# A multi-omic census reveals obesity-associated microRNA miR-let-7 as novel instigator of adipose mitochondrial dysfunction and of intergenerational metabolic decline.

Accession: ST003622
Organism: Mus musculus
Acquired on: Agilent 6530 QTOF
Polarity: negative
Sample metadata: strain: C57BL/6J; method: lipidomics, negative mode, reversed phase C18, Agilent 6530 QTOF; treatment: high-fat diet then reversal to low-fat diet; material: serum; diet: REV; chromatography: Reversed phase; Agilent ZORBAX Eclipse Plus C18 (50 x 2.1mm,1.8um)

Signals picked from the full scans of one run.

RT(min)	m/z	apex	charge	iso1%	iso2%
0.89	253.144	3.1e3	-	-	-
0.89	807.990	2.4e3	-	-	-
0.89	183.141	1.7e3	-	-	-
0.89	1116.142	1.5e3	-	-	-
0.90	195.142	3.0e3	-	-	-
0.91	601.347	2.5e3	-	-	-
0.91	381.233	2.3e3	-	-	-
0.91	710.324	1.8e3	-	-	-
0.91	645.384	1.7e3	-	-	-
0.92	174.005	3.3e3	-	-	-
0.92	61.991	3.1e3	-	-	-
0.92	276.995	2.5e3	-	-	-
0.92	716.339	1.8e3	-	-	-
0.92	134.868	1.3e3	-	-	-
0.92	219.008	1.3e3	-	-	-
0.92	539.322	1.1e3	-	-	-
0.92	430.160	1.1e3	-	-	-
0.93	652.394	3.4e3	-	-	-
0.93	689.177	3.0e3	1	32	-
0.93	335.036	2.9e3	-	-	-
0.93	425.261	1.8e3	-	-	-
0.93	293.055	1.8e3	-	-	-
0.93	421.160	1.7e3	-	-	-
0.93	267.201	1.7e3	-	-	-
0.93	197.967	1.6e3	-	-	-
0.93	627.018	1.3e3	-	-	-
0.93	422.139	1.3e3	-	-	-
0.93	233.033	1.3e3	-	-	-
0.93	469.285	1.2e3	-	-	-
0.93	335.150	1.2e3	-	-	-
0.93	621.001	1.2e3	-	-	-
0.93	380.250	1.1e3	-	-	-
0.94	469.031	3.0e3	-	-	-
0.94	545.016	2.2e3	-	-	-
0.94	151.002	2.1e3	-	-	-
0.94	528.294	1.7e3	-	-	-
0.94	539.000	1.6e3	-	-	-
0.94	456.998	1.6e3	-	-	-
0.94	146.983	1.5e3	-	-	-
0.94	417.039	1.4e3	-	-	-
0.94	159.981	1.3e3	-	-	-
0.94	449.004	1.1e3	-	-	-
0.94	325.200	3.4e3	-	-	-
0.94	339.203	3.4e3	-	-	-
0.94	341.116	2.7e3	-	-	-
0.94	373.015	2.3e3	-	-	-
0.94	221.023	2.0e3	-	-	-
0.94	777.491	1.4e3	1	61	-
0.94	329.020	1.4e3	-	-	-
0.94	496.296	1.3e3	-	-	-
0.94	624.330	1.2e3	-	-	-
0.94	423.142	1.1e3	-	-	-
0.94	359.183	1.1e3	-	-	-
0.94	447.038	1.1e3	-	-	-
0.95	253.035	3.1e3	-	-	-
0.95	401.140	2.1e3	-	-	-
0.95	556.319	2.1e3	-	-	-
0.95	353.218	2.0e3	-	-	-
0.95	555.325	2.0e3	-	-	-
0.95	598.348	1.7e3	-	-	-
0.95	241.180	1.6e3	-	-	-
0.95	195.998	1.4e3	-	-	-
0.95	311.173	1.3e3	-	-	-
0.96	379.247	3.3e3	-	-	-
0.96	475.219	2.9e3	-	-	-
0.96	388.256	2.9e3	-	-	-
0.96	753.189	2.3e3	-	-	-
0.96	306.029	2.1e3	-	-	-
0.96	1071.660	1.5e3	1	62	-
0.96	495.297	1.3e3	-	-	-
0.96	534.292	1.1e3	-	-	-
0.97	450.264	2.6e3	-	-	-
0.97	101.004	2.5e3	-	-	-
0.97	475.225	2.3e3	-	-	-
0.97	181.013	2.2e3	-	-	-
0.97	824.358	1.6e3	-	-	-
0.97	509.294	1.4e3	-	-	-
0.97	499.268	1.3e3	-	-	-
0.97	473.275	1.1e3	-	-	-
0.98	218.936	3.2e3	-	-	-
0.98	630.389	3.0e3	-	-	-
0.98	336.185	2.6e3	-	-	-
0.98	733.463	2.1e3	-	-	-
0.98	570.320	2.1e3	1	58	-
0.98	209.008	2.0e3	-	-	-
0.98	674.416	1.7e3	-	-	-
0.98	777.497	1.5e3	1	60	-
0.98	305.164	1.2e3	-	-	-
0.98	742.355	3.4e3	1	40	-
0.98	283.035	2.7e3	-	-	-
0.98	375.184	2.5e3	-	-	-
0.98	563.333	2.5e3	-	-	-
0.98	300.013	1.7e3	-	-	-
0.98	434.237	1.2e3	-	-	-
0.98	185.046	1.1e3	-	-	-
0.99	686.358	1.6e3	-	-	-
0.99	298.247	1.4e3	-	-	-
0.99	533.287	1.2e3	-	-	-
1.00	237.153	3.4e3	-	-	-
1.00	209.157	3.2e3	1	21	-
1.00	291.190	2.9e3	-	-	-
1.00	172.035	2.5e3	-	-	-
1.00	733.471	1.9e3	-	-	-
1.00	565.333	1.6e3	-	-	-
1.00	1080.005	1.5e3	-	-	-
1.00	643.385	1.1e3	-	-	-
1.01	155.004	2.6e3	-	-	-
1.01	235.172	2.5e3	-	-	-
1.01	197.055	1.7e3	-	-	-
1.01	566.329	1.7e3	-	-	-
1.01	212.100	1.6e3	-	-	-
1.01	647.347	1.5e3	1	47	-
1.01	900.340	1.3e3	-	-	-
1.02	568.331	3.2e3	-	-	-
1.02	224.028	2.3e3	-	-	-
1.02	340.129	2.1e3	-	-	-
1.02	818.337	1.9e3	1	45	-
1.02	766.355	1.9e3	1	52	-
1.02	506.270	1.5e3	-	-	-
1.02	842.339	1.2e3	-	-	-
1.02	510.304	1.2e3	-	-	-
1.03	277.186	3.3e3	1	28	-
1.03	599.359	1.6e3	-	-	-
1.03	186.043	1.3e3	-	-	-
1.03	183.008	1.3e3	-	-	-
1.03	397.228	1.2e3	-	-	-
1.03	221.024	2.2e3	-	-	-
1.03	253.147	1.5e3	-	-	-
1.03	573.340	1.4e3	-	-	-
1.03	762.441	1.2e3	-	-	-
1.03	459.254	1.1e3	-	-	-
1.04	564.331	2.4e3	-	-	-
1.04	185.158	1.9e3	-	-	-
1.04	135.033	1.7e3	-	-	-
1.04	451.273	1.6e3	-	-	-
1.04	1261.680	1.2e3	-	-	-
1.05	425.239	2.7e3	1	41	-
1.05	1179.678	2.6e3	1	55	-
1.05	689.438	1.9e3	-	-	-
1.05	128.037	1.5e3	-	-	-
1.05	1227.680	1.5e3	1	69	-
1.05	563.324	1.4e3	-	-	-
1.05	455.245	1.3e3	-	-	-
1.06	121.035	1.8e3	-	-	-
1.06	294.184	1.8e3	-	-	-
1.06	1204.680	1.7e3	1	44	-
1.06	1641.004	1.6e3	1	82	49
1.06	1617.002	1.3e3	1	86	-
1.06	664.293	1.1e3	-	-	-
1.07	760.338	3.0e3	1	45	-
1.07	632.355	2.6e3	1	46	-
1.07	1203.679	2.4e3	1	54	31
1.07	718.413	2.0e3	-	-	-
1.07	800.422	1.5e3	1	64	-
1.07	1665.002	1.4e3	1	86	53
1.07	774.445	1.3e3	1	72	-
1.07	527.303	1.3e3	-	-	-
1.08	299.260	2.1e3	-	-	-
1.08	344.235	1.6e3	-	-	-
1.08	1043.611	1.6e3	1	71	-
1.08	656.335	1.5e3	-	-	-
1.08	1019.608	1.4e3	-	-	-
1.08	1169.678	2.3e3	1	71	33
1.08	212.102	1.5e3	-	-	-
1.09	645.408	2.1e3	-	-	-
1.10	113.992	2.3e3	-	-	-
1.10	269.095	2.1e3	-	-	-
1.10	583.297	2.0e3	-	-	-
1.10	337.233	1.7e3	-	-	-
1.10	730.417	1.6e3	1	61	-
1.10	447.219	1.2e3	-	-	-
1.10	325.189	1.1e3	-	-	-
1.11	558.291	3.0e3	-	-	-
1.11	402.231	1.9e3	-	-	-
1.11	219.003	1.2e3	-	-	-
1.12	351.219	3.2e3	-	-	-
1.12	250.147	3.2e3	-	-	-
1.12	309.179	2.9e3	-	-	-
1.12	352.216	1.8e3	-	-	-
1.12	675.413	1.6e3	-	-	-
1.12	138.023	1.6e3	-	-	-
1.12	203.035	1.4e3	-	-	-
1.12	209.006	1.4e3	-	-	-
1.13	253.034	2.4e3	-	-	-
1.13	756.396	2.2e3	1	52	-
1.13	353.212	1.8e3	-	-	-
1.13	276.996	1.8e3	-	-	-
1.13	421.157	1.7e3	-	-	-
1.13	133.036	1.6e3	-	-	-
1.13	519.285	1.5e3	-	-	-
1.13	219.006	1.4e3	-	-	-
1.13	269.136	1.2e3	-	-	-
1.13	373.013	1.1e3	-	-	-
1.13	646.386	1.1e3	-	-	-
1.13	674.392	2.6e3	-	-	-
1.13	221.021	1.9e3	-	-	-
1.13	545.339	1.8e3	-	-	-
1.13	341.122	1.8e3	-	-	-
1.13	353.216	1.5e3	-	-	-
1.13	270.217	1.4e3	-	-	-
